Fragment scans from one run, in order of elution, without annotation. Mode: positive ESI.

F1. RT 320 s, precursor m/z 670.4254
133.098 [12]
136.085 [3]
144.088 [7]
166.104 [6]
169.124 [3]
177.127 [12]
188.116 [6]
667.421 [5]
667.913 [4]
670.426 [100]

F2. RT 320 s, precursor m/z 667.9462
120.089 [22]
124.092 [32]
133.095 [100]
144.088 [72]
166.104 [52]
175.109 [20]
177.123 [65]
188.117 [37]
210.135 [31]
232.142 [27]

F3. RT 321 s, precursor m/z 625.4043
301.175 [14]
329.172 [6]
343.189 [17]
344.197 [43]
345.198 [10]
468.282 [100]
469.285 [35]
470.289 [6]
593.376 [54]
594.377 [23]

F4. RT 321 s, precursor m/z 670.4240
102.076 [7]
133.095 [17]
136.086 [9]
144.086 [14]
146.107 [6]
155.110 [5]
159.103 [6]
177.125 [12]
221.154 [7]
670.420 [100]

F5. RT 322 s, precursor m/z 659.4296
120.092 [25]
129.113 [27]
133.095 [100]
144.086 [39]
166.101 [47]
177.126 [66]
180.113 [27]
221.149 [44]
325.135 [25]
468.275 [26]

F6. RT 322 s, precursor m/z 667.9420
102.076 [18]
124.089 [33]
133.097 [100]
144.086 [28]
146.104 [20]
155.111 [20]
166.099 [20]
177.123 [54]
178.131 [18]
210.135 [21]

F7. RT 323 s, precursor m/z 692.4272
120.090 [4]
129.111 [4]
133.094 [7]
144.087 [9]
166.098 [6]
177.122 [8]
188.118 [5]
221.148 [5]
689.428 [6]
692.428 [100]

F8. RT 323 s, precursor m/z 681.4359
120.086 [19]
133.094 [100]
134.098 [15]
144.084 [43]
166.101 [38]
177.123 [47]
188.115 [35]
215.154 [16]
221.149 [15]
593.357 [23]

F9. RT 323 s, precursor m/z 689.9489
120.088 [22]
133.094 [80]
134.098 [22]
144.085 [65]
166.099 [45]
173.139 [26]
177.122 [100]
210.127 [23]
221.151 [23]
468.274 [25]

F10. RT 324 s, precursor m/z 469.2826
133.093 [31]
144.084 [16]
177.123 [28]
180.112 [100]
207.061 [26]
221.151 [18]
233.085 [20]
303.185 [30]
345.163 [24]
467.281 [35]

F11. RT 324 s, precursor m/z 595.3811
126.098 [3]
166.095 [7]
180.111 [3]
344.189 [7]
345.199 [63]
346.202 [16]
470.290 [100]
471.292 [28]
472.293 [5]
595.381 [52]

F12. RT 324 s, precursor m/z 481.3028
145.108 [38]
173.141 [54]
187.158 [56]
197.142 [42]
243.148 [48]
303.176 [42]
309.197 [52]
315.244 [100]
327.213 [38]
369.224 [48]

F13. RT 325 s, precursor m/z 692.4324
102.074 [29]
124.088 [22]
133.093 [100]
144.085 [12]
146.101 [11]
155.107 [19]
173.135 [10]
177.120 [54]
188.113 [10]
221.146 [10]

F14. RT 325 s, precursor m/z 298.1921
126.099 [61]
166.094 [79]
178.095 [34]
180.112 [47]
211.133 [48]
212.140 [63]
213.147 [76]
225.149 [47]
272.164 [33]
285.174 [100]

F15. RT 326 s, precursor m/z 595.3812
126.098 [3]
166.094 [7]
180.110 [4]
344.188 [3]
345.198 [59]
346.201 [17]
470.288 [100]
471.290 [31]
472.292 [5]
595.378 [58]

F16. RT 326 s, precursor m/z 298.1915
126.098 [45]
152.077 [33]
166.093 [100]
178.095 [32]
180.111 [37]
213.147 [54]
225.148 [31]
272.164 [37]
273.170 [29]
285.174 [88]

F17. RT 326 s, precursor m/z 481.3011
133.093 [79]
159.127 [56]
161.140 [61]
177.119 [58]
187.155 [63]
233.081 [59]
243.147 [58]
309.199 [100]
315.243 [62]
385.252 [56]

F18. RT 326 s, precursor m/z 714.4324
102.073 [7]
133.092 [31]
144.084 [7]
146.100 [8]
166.096 [10]
177.119 [22]
188.110 [11]
221.148 [9]
468.275 [8]
714.434 [100]

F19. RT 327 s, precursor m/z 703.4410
110.079 [31]
133.092 [69]
144.084 [62]
166.100 [43]
177.120 [100]
215.149 [84]
221.148 [43]
235.119 [75]
263.113 [83]
376.207 [86]

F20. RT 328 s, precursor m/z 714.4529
102.072 [46]
124.086 [31]
133.092 [100]
144.082 [37]
146.099 [36]
155.105 [26]
177.118 [45]
199.188 [32]
227.186 [30]
326.259 [30]

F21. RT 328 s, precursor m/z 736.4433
133.092 [14]
144.082 [12]
166.095 [9]
177.121 [7]
188.111 [4]
210.121 [4]
221.147 [4]
296.209 [5]
733.939 [6]
736.445 [100]

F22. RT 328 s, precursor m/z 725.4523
102.073 [19]
133.091 [100]
144.082 [79]
166.097 [25]
177.120 [53]
181.062 [16]
188.108 [24]
210.124 [22]
221.149 [43]
232.139 [16]

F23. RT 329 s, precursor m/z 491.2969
102.072 [42]
124.084 [29]
133.091 [100]
144.083 [23]
146.100 [25]
155.107 [17]
174.077 [14]
177.119 [60]
180.105 [13]
489.299 [23]

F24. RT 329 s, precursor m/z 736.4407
102.072 [12]
133.091 [42]
144.082 [11]
146.098 [7]
177.117 [32]
221.150 [14]
265.173 [9]
733.440 [7]
733.938 [10]
736.441 [100]

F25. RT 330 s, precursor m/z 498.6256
102.070 [40]
117.096 [18]
124.084 [21]
133.091 [100]
144.081 [17]
146.099 [23]
177.118 [80]
221.148 [18]
437.253 [23]
481.282 [22]

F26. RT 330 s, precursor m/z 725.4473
129.109 [34]
133.091 [100]
144.083 [44]
166.097 [28]
173.134 [41]
177.122 [32]
188.108 [26]
221.150 [30]
227.107 [31]
240.113 [26]

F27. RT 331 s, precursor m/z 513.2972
120.084 [14]
133.090 [36]
144.080 [42]
146.099 [14]
147.045 [18]
166.092 [23]
177.118 [47]
233.078 [20]
511.293 [42]
513.297 [100]

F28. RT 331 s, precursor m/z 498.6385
102.071 [43]
124.084 [40]
133.091 [100]
144.083 [33]
146.101 [30]
168.112 [23]
177.118 [69]
221.144 [37]
331.181 [22]
437.246 [25]

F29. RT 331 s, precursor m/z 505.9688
102.073 [36]
133.090 [100]
144.081 [30]
147.042 [33]
152.063 [25]
174.082 [21]
177.118 [53]
196.091 [24]
233.080 [22]
503.281 [24]

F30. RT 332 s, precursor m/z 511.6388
102.071 [28]
133.091 [100]
137.067 [19]
138.041 [27]
144.083 [49]
166.095 [31]
177.118 [79]
188.111 [25]
204.080 [20]
221.147 [23]

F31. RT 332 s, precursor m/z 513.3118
102.071 [27]
124.086 [47]
133.091 [100]
144.083 [30]
146.099 [16]
166.096 [23]
177.119 [72]
221.144 [18]
437.245 [22]
511.621 [20]

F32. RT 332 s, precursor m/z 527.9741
133.091 [42]
144.082 [35]
166.097 [24]
177.117 [35]
199.101 [15]
218.108 [14]
221.144 [14]
525.970 [48]
526.305 [58]
527.974 [100]

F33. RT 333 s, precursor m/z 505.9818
102.073 [47]
124.084 [11]
126.098 [11]
133.091 [100]
144.082 [23]
146.100 [9]
155.106 [9]
166.094 [15]
177.117 [54]
221.144 [10]

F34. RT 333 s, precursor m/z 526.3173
133.091 [100]
144.083 [60]
161.069 [24]
166.096 [25]
174.079 [23]
177.117 [80]
188.109 [22]
204.081 [22]
221.144 [35]
240.120 [23]

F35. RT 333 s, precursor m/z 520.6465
133.091 [100]
137.069 [22]
138.038 [16]
144.081 [47]
166.095 [29]
174.076 [14]
177.118 [69]
188.107 [20]
207.058 [13]
221.143 [35]

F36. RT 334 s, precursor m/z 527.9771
102.071 [20]
124.086 [26]
133.091 [57]
144.082 [100]
166.096 [40]
177.119 [45]
221.144 [22]
525.967 [38]
526.301 [59]
527.973 [66]

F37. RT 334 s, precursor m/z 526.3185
102.073 [30]
124.086 [45]
131.067 [17]
133.091 [100]
134.096 [19]
144.081 [36]
155.104 [15]
166.097 [35]
177.118 [75]
221.144 [18]

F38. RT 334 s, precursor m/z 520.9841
102.072 [24]
124.086 [23]
133.091 [100]
144.081 [27]
146.100 [15]
155.103 [15]
166.094 [14]
168.112 [13]
177.117 [61]
221.146 [13]

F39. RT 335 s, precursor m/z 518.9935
102.072 [52]
124.085 [39]
133.091 [100]
144.082 [21]
146.099 [16]
155.104 [21]
174.081 [16]
177.119 [48]
196.089 [13]
221.144 [27]

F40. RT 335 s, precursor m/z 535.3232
124.085 [25]
133.091 [100]
144.082 [60]
155.104 [16]
166.096 [49]
174.079 [30]
177.119 [77]
221.147 [25]
345.155 [17]
437.250 [21]

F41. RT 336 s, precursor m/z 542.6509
133.091 [83]
144.082 [72]
146.100 [20]
166.097 [35]
177.119 [61]
188.111 [25]
221.146 [26]
540.645 [58]
540.977 [91]
542.650 [100]

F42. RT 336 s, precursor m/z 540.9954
133.091 [100]
134.096 [19]
138.037 [27]
144.082 [65]
146.099 [32]
166.095 [47]
177.118 [72]
188.110 [24]
210.126 [22]
221.142 [18]

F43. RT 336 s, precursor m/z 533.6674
102.072 [34]
124.085 [28]
133.091 [100]
144.084 [22]
146.100 [13]
155.104 [16]
166.097 [25]
174.076 [13]
177.118 [64]
221.145 [20]

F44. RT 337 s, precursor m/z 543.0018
102.072 [44]
124.086 [36]
133.091 [100]
144.083 [41]
146.099 [30]
166.095 [18]
177.118 [73]
221.146 [33]
437.252 [18]
540.984 [16]

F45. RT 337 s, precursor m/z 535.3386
102.072 [44]
124.085 [29]
133.091 [100]
144.081 [16]
146.099 [25]
155.105 [19]
166.094 [16]
175.104 [10]
177.118 [50]
221.143 [10]

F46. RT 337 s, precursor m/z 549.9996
124.086 [27]
133.091 [100]
137.068 [15]
144.081 [62]
166.095 [41]
174.077 [15]
177.118 [82]
188.108 [24]
210.123 [14]
221.145 [22]

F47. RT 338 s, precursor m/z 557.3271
133.091 [26]
144.082 [24]
166.096 [14]
177.118 [31]
188.110 [11]
210.124 [10]
232.137 [9]
555.320 [27]
555.655 [38]
557.328 [100]

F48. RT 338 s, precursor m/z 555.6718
102.072 [26]
124.085 [24]
133.091 [100]
144.083 [85]
146.099 [18]
166.096 [53]
177.117 [73]
188.108 [20]
221.144 [36]
232.136 [31]

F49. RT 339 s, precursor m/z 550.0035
102.072 [34]
124.084 [21]
133.091 [100]
144.083 [22]
146.099 [17]
166.095 [27]
177.118 [52]
188.112 [15]
210.120 [13]
221.145 [21]

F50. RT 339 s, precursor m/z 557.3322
102.072 [32]
124.086 [21]
133.091 [100]
144.081 [35]
146.098 [26]
166.094 [29]
177.117 [42]
555.318 [18]
555.655 [28]
557.325 [42]

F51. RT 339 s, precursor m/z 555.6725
102.072 [35]
124.086 [28]
133.091 [100]
144.082 [50]
146.098 [17]
155.104 [20]
166.095 [22]
177.119 [65]
188.108 [16]
221.145 [18]

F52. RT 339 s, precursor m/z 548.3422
102.072 [45]
124.085 [33]
133.091 [100]
144.080 [15]
146.099 [28]
155.104 [14]
166.097 [8]
177.118 [62]
188.107 [8]
221.142 [15]

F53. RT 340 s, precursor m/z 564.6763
102.072 [37]
124.084 [38]
131.076 [18]
133.091 [100]
144.082 [38]
146.097 [21]
166.095 [38]
177.119 [66]
188.108 [29]
233.073 [15]

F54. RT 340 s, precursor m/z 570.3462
102.071 [35]
124.084 [26]
133.090 [100]
144.082 [60]
146.099 [25]
166.096 [45]
168.114 [18]
177.116 [97]
188.109 [20]
221.145 [20]

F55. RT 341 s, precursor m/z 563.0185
102.071 [31]
124.085 [21]
133.091 [100]
144.082 [39]
146.098 [19]
155.103 [14]
166.094 [20]
177.118 [60]
210.123 [13]
221.147 [13]

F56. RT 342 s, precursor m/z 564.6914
102.072 [44]
124.085 [34]
133.091 [100]
134.094 [9]
144.084 [20]
146.098 [22]
155.104 [10]
166.095 [10]
177.117 [38]
221.145 [10]

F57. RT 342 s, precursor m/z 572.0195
102.071 [42]
124.086 [33]
133.090 [100]
144.082 [35]
146.099 [22]
155.105 [21]
166.095 [25]
177.118 [93]
221.143 [27]
570.328 [17]

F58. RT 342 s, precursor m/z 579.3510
102.071 [27]
124.085 [17]
133.090 [100]
144.082 [39]
146.099 [14]
166.095 [30]
177.118 [56]
188.108 [22]
210.122 [20]
221.145 [20]

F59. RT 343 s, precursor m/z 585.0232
102.072 [43]
124.085 [25]
133.090 [100]
144.082 [73]
146.098 [20]
166.095 [30]
177.117 [84]
188.108 [32]
221.146 [39]
419.240 [13]

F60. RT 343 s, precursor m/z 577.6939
102.072 [52]
124.085 [26]
133.091 [100]
144.081 [31]
146.099 [15]
155.105 [27]
166.096 [19]
177.116 [64]
188.110 [13]
221.145 [17]

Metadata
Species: Homo sapiens
MS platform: maXis
Study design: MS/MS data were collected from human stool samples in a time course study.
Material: stool
Method: maXis instrument, MS/MS
Dataset: Human Stool Study from Human Stool
Tags: Human, Time Course, Stool
